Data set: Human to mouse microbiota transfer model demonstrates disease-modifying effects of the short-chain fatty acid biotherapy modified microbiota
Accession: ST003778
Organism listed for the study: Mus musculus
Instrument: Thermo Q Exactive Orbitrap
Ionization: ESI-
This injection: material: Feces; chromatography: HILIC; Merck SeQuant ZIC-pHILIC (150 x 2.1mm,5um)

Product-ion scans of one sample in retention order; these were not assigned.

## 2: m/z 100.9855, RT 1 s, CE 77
56.995,100;60.993,72;61.988,38;84.951,20

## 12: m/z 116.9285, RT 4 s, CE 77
60.993,10;73.029,4;99.926,83;100.926,11;
116.928,100

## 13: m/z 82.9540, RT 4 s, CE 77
66.959,17;82.954,100

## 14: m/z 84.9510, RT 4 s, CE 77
68.956,16;84.951,100

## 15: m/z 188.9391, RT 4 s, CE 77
56.995,70;59.985,100;66.959,8;82.954,89;
188.939,23

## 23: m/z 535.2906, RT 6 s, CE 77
66.959,9;80.917,4;82.954,100

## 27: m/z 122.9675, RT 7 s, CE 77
56.995,31;59.985,59;61.988,6;66.959,7;
82.954,100

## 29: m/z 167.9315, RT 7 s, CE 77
59.985,7;60.993,6;61.988,79;66.959,7;
79.957,8;81.953,10;82.954,100;84.951,5

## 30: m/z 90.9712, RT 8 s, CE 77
56.977,5;59.013,14;59.967,14;65.014,15;
74.991,64;75.962,23;90.971,100

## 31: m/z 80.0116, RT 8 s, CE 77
61.988,100;63.962,60;71.999,44

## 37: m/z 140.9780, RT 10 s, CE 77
56.995,18;58.912,6;60.993,10;61.988,10;
74.994,65;75.994,11;78.919,100;82.954,14;
92.065,8;97.931,19;110.025,8

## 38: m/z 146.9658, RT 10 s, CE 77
61.988,100

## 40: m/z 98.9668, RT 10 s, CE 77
58.029,13;60.993,23;82.954,100

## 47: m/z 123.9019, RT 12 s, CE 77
56.995,28;59.985,41;60.993,4;61.988,10;
66.959,4;68.956,4;69.034,7;82.954,65;
84.951,31;123.902,100

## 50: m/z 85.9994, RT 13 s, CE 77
68.956,100;85.999,17

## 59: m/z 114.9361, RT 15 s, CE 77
62.089,5;71.014,11;97.931,21;114.936,100

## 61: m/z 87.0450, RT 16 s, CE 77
63.006,12;77.911,13;87.045,100

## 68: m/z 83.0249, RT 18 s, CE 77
66.959,100;83.025,4

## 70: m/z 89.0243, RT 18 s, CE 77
86.499,20;89.024,100

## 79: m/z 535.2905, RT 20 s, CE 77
66.959,10;80.917,5;82.954,100

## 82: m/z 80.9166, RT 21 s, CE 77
53.064,1;61.988,2;66.009,2;80.917,100

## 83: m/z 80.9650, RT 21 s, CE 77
61.988,7;80.965,100

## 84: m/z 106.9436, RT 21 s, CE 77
64.019,10;65.014,59;66.009,18;92.065,4;
103.920,100;106.944,13

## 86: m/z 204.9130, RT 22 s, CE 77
56.995,60;59.985,100;72.916,4;72.969,5;
79.957,46;82.954,16;92.062,8;92.067,11;
162.056,15;164.143,5;166.055,44;178.938,5;
204.914,22

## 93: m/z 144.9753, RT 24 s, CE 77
56.995,61;60.993,17;61.988,21;99.926,100;
100.926,14;100.986,8;101.924,4;118.041,5

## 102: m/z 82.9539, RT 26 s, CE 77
66.959,17;82.954,100

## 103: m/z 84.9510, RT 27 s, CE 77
68.956,16;84.951,100

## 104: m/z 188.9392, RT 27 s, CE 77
56.995,74;59.985,100;82.954,28;99.926,5;
188.939,23

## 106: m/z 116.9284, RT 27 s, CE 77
60.993,14;73.029,6;99.926,87;100.926,10;
116.928,100

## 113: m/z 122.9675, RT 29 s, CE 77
56.995,51;59.985,100;60.993,5;61.988,10;
66.959,7;68.027,5;82.954,93

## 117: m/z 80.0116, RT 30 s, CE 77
51.891,71;54.276,64;54.981,65;55.379,83;
61.988,100;63.122,69;66.610,85;72.493,79;
74.291,78

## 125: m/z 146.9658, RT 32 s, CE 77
61.988,100

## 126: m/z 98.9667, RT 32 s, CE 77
60.993,59;66.938,21;82.954,100

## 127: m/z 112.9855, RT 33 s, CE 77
68.995,100;92.066,4

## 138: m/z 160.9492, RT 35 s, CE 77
59.013,11;60.993,100;61.988,27;72.969,38;
116.929,24

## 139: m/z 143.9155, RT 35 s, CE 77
56.995,48;60.993,13;80.917,12;99.926,100;
100.926,11;100.986,4;143.915,4

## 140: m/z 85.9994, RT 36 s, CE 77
68.956,100;85.999,23

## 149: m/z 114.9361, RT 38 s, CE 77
71.014,7;92.065,4;97.931,15;114.936,100

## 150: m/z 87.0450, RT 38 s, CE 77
57.081,11;76.009,11;87.045,100

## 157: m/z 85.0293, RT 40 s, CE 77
68.956,100;85.029,7

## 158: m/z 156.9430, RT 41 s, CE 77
90.971,100

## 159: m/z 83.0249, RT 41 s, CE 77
66.959,100;83.025,7

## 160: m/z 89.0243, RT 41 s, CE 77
51.062,22;59.385,28;67.532,23;89.024,100

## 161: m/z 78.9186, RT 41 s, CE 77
50.766,1;52.414,1;54.934,1;61.988,3;
78.919,100

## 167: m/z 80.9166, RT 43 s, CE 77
61.988,2;65.014,2;66.005,1;66.009,2;
80.917,100

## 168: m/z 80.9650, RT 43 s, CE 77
53.022,4;65.014,5;80.965,100

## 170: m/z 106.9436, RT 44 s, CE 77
64.019,11;65.014,50;66.009,13;103.920,100;
106.944,11

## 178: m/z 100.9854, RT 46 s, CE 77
56.995,100;60.993,70;61.988,29

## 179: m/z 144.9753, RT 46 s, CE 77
56.995,68;60.993,21;61.988,24;99.926,100;
100.926,14;100.985,6;101.924,5

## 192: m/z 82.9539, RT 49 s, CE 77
66.959,16;82.954,100

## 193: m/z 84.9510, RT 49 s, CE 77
68.956,17;84.951,100

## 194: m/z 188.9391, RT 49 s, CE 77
56.995,78;59.985,100;82.954,11;99.925,5;
114.965,5;188.939,27

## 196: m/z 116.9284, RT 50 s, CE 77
60.993,13;73.029,5;99.926,78;100.926,10;
116.928,100

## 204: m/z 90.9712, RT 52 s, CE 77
58.032,5;59.013,7;59.967,13;62.047,4;
65.014,15;74.991,44;75.962,26;90.971,100

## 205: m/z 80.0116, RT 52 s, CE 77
50.021,45;61.988,92;65.014,100

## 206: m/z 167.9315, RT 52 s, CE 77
56.995,9;59.985,23;60.993,19;61.988,95;
66.959,7;76.969,6;79.957,27;81.953,28;
81.961,5;82.954,100;84.951,5;122.967,11;
140.978,9;148.973,5

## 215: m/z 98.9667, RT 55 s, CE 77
60.993,46;82.954,100;92.065,35

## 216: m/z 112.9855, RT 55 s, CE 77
68.995,100;112.985,6

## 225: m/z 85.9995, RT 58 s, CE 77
68.956,100;85.999,48

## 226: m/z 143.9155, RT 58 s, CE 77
56.995,50;60.993,15;80.917,17;99.926,100;
100.926,13;100.985,6;143.915,4

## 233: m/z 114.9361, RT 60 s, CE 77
55.000,3;71.013,5;71.050,4;97.931,8;
114.936,100

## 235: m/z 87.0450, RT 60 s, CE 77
60.361,9;84.650,10;87.045,100

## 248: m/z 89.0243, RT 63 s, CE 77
51.890,15;89.024,100

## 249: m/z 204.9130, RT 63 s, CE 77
56.995,62;59.985,100;72.970,6;74.955,4;
74.960,4;79.957,44;92.064,7;92.069,5;
114.965,5;123.902,6;162.055,9;166.054,46;
204.913,28

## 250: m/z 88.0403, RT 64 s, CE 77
55.033,17;59.014,18;88.040,100

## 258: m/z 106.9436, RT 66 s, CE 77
64.019,11;65.014,44;66.009,5;103.920,100;
106.943,12

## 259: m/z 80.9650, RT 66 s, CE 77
61.988,6;80.965,100

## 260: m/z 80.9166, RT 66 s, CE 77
66.009,1;80.917,100

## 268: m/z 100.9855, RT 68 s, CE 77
56.995,100;60.993,71;61.988,26

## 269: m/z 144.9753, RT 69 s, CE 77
56.995,76;60.993,21;61.988,31;99.926,100;
100.926,15;100.985,9;101.924,4

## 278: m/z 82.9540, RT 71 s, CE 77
66.959,16;82.954,100

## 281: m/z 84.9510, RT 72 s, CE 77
68.956,15;84.951,100

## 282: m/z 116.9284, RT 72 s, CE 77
60.993,16;72.969,4;73.029,4;99.926,95;
100.926,10;116.928,100

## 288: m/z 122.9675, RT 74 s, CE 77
56.995,62;57.934,4;59.985,100;61.988,13;
78.010,5;82.030,7;82.954,39;84.114,4;
109.017,5;122.968,8

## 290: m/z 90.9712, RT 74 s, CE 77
59.013,14;59.967,16;65.014,19;74.990,47;
75.962,32;90.971,100

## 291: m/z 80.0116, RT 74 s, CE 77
61.988,100;65.014,43;77.087,46

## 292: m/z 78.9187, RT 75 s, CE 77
52.510,1;61.988,3;70.311,1;78.919,100

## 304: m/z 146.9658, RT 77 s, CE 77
61.988,100

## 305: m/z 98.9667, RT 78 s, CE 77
60.993,37;82.954,100;92.065,27

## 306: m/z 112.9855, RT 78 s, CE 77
68.995,100

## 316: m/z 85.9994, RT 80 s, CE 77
52.961,5;68.956,100;85.999,62

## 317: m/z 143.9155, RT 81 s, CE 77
56.995,51;60.993,16;80.917,13;99.926,100;
100.926,12;118.041,4

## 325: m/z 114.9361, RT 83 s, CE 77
52.915,3;54.026,2;71.013,4;92.066,5;
97.931,7;114.936,100

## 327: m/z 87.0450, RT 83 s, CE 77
51.614,10;87.045,100

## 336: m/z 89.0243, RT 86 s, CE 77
68.974,16;89.024,100

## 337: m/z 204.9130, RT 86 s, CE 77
56.995,87;59.985,100;61.988,5;72.969,7;
79.957,52;92.063,7;92.069,7;114.936,9;
162.056,6;166.054,44;178.832,5;204.913,25

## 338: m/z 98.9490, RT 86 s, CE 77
60.993,2;82.954,28;84.997,1;98.949,100

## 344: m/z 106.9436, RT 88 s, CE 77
64.019,7;65.014,25;66.009,10;103.920,100;
106.944,12

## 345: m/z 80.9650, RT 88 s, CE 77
75.905,4;80.965,100

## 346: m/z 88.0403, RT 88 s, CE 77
52.702,14;66.196,17;68.783,17;88.040,100

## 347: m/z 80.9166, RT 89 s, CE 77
66.010,1;80.917,100
